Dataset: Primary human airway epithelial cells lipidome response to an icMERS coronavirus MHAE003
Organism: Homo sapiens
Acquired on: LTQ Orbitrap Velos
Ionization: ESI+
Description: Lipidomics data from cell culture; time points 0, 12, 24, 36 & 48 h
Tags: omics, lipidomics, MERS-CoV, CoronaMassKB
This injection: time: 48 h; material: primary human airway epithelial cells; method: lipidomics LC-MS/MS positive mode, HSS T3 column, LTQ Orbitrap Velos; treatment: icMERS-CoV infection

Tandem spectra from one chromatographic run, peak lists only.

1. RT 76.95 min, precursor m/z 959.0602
strong (>30%): 941.344 942.375
medium (5-30%): 646.889 647.964
weak (<5%): 899.042 940.401

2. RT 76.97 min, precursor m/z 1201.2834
strong (>30%): 1145.350 1183.609
medium (5-30%): 639.557 731.050 945.275 1143.804 1146.331 1148.637 1159.495 1165.881 1170.616 1182.949 1184.778 1185.547

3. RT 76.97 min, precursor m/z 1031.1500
strong (>30%): 184.074 933.983
medium (5-30%): 100.078 130.828 152.007 188.841 368.233 469.155 540.501 648.548 714.464 930.385 933.000

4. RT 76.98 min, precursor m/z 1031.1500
strong (>30%): 1013.444 1014.412
medium (5-30%): 877.409 933.418 945.991 956.975 971.464 978.301 988.414 995.843 999.370 1001.209 1012.400 1021.916

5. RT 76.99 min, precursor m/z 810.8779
strong (>30%): 810.878
medium (5-30%): 809.868
weak (<5%): 810.300 810.373 810.440 810.512 810.576 810.644 811.125 811.240 811.313

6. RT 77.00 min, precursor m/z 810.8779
strong (>30%): 537.690 666.030 751.778 793.888

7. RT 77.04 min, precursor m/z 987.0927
strong (>30%): 969.455 970.300
medium (5-30%): 968.190
weak (<5%): 676.019

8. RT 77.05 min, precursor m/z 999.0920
strong (>30%): 981.303 982.404
medium (5-30%): 746.972 901.367 939.533 942.390 943.249 963.501 964.466
weak (<5%): 733.210 857.294 881.651 953.178 971.396

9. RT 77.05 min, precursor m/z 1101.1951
strong (>30%): 201.127
medium (5-30%): 173.096
weak (<5%): 126.151 264.788 719.858 997.442 1083.682

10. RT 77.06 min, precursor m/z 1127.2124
strong (>30%): 93.127 106.907 293.963 343.063 390.966 407.322 538.586 558.047 594.332 690.396 834.679 890.270 1020.234 1109.210

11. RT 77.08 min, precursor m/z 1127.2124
strong (>30%): 1109.530
medium (5-30%): 243.279 538.824 803.092 831.238 1053.576 1068.203 1071.442 1082.226 1083.259 1091.550 1092.600 1097.642 1110.353

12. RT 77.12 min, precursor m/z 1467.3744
strong (>30%): 906.165 907.151 917.232 1450.033 1450.869 1451.794
medium (5-30%): 861.358 863.109 875.648 891.023 892.060 905.133 908.190 1408.796

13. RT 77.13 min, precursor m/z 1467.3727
strong (>30%): 905.047 906.187 907.099 1448.825 1450.103 1450.813
medium (5-30%): 818.157 863.140 891.223 935.199 1096.562 1393.750 1406.875 1435.882

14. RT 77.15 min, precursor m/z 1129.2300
strong (>30%): 1111.535
medium (5-30%): 539.810 759.877 805.896 861.245 1055.454 1067.788 1069.354 1073.455 1081.584 1099.835 1101.130 1109.468 1112.509

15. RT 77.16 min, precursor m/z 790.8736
strong (>30%): 300.326 790.875
medium (5-30%): 184.073 338.378
weak (<5%): 282.316 772.865

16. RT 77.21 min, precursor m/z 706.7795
strong (>30%): 576.908
medium (5-30%): 510.764 577.924 578.872 594.890
weak (<5%): 538.846 548.849 662.984 688.925

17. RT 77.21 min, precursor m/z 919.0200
strong (>30%): 300.327 356.390 357.393 919.024
medium (5-30%): 296.332 301.330 338.379 352.394 353.398 900.010 901.012
weak (<5%): 297.335 339.382 358.396

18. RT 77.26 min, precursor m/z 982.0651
strong (>30%): 964.352
medium (5-30%): 685.029 686.052 688.072 714.172 715.037 828.186 856.175 912.185 924.294 926.313 955.425 963.258 965.386

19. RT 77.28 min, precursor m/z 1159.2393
strong (>30%): 1141.412
medium (5-30%): 529.032 664.196 664.976 668.993 880.087 1023.456 1075.583 1087.438 1099.525 1100.169 1106.702 1113.401 1142.496

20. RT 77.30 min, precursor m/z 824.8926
strong (>30%): 824.894
medium (5-30%): 823.884
weak (<5%): 824.283 824.353 824.424 824.499 824.567 824.640 825.141 825.214 825.284 825.355

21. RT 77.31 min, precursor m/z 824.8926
strong (>30%): 825.274
medium (5-30%): 824.467

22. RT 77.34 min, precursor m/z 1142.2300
strong (>30%): 1124.541
medium (5-30%): 553.684 595.980 648.052 678.906 829.121 914.198 1058.372 1082.388 1089.719 1096.339 1106.540 1107.545 1125.544

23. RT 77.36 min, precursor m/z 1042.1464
strong (>30%): 1042.151
medium (5-30%): 95.086 109.101 128.923 140.144 169.170 184.073 291.018 300.327 356.387 415.771 1025.140
weak (<5%): 184.857 613.638

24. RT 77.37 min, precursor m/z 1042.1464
strong (>30%): 1025.423 1026.411
medium (5-30%): 744.842 945.247 983.276 985.253 1001.462 1007.567 1008.503 1013.281 1024.771 1033.553
weak (<5%): 538.846 999.371

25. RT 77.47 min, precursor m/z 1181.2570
strong (>30%): 1126.508 1164.530
medium (5-30%): 924.385 1069.512 1122.492 1136.569 1138.531 1147.774 1154.633 1165.662 1173.242
weak (<5%): 883.385 1082.483 1137.574

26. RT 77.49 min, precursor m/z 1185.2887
strong (>30%): 1167.474
medium (5-30%): 578.033 606.909 624.853 1097.546 1100.834 1111.747 1129.342 1130.592 1139.519 1140.812 1145.755 1150.785 1168.610

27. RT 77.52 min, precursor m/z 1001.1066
strong (>30%): 983.305 984.386
medium (5-30%): 594.872 885.121 940.796 941.875 943.059 955.185 965.333 966.422 967.357 971.396 982.644 992.395

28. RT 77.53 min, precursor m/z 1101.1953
strong (>30%): 1084.429

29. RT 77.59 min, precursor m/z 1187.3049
strong (>30%): 1132.393 1169.608
medium (5-30%): 864.844 915.170 997.397 1054.584 1067.815 1102.440 1127.444 1128.331 1129.352 1144.435 1155.682 1170.681

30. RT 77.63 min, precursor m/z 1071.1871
strong (>30%): 1071.180
medium (5-30%): 184.074 300.326
weak (<5%): 106.144 109.100 266.859 354.026 373.717 456.278 563.689 662.819 875.559 966.302 1058.173
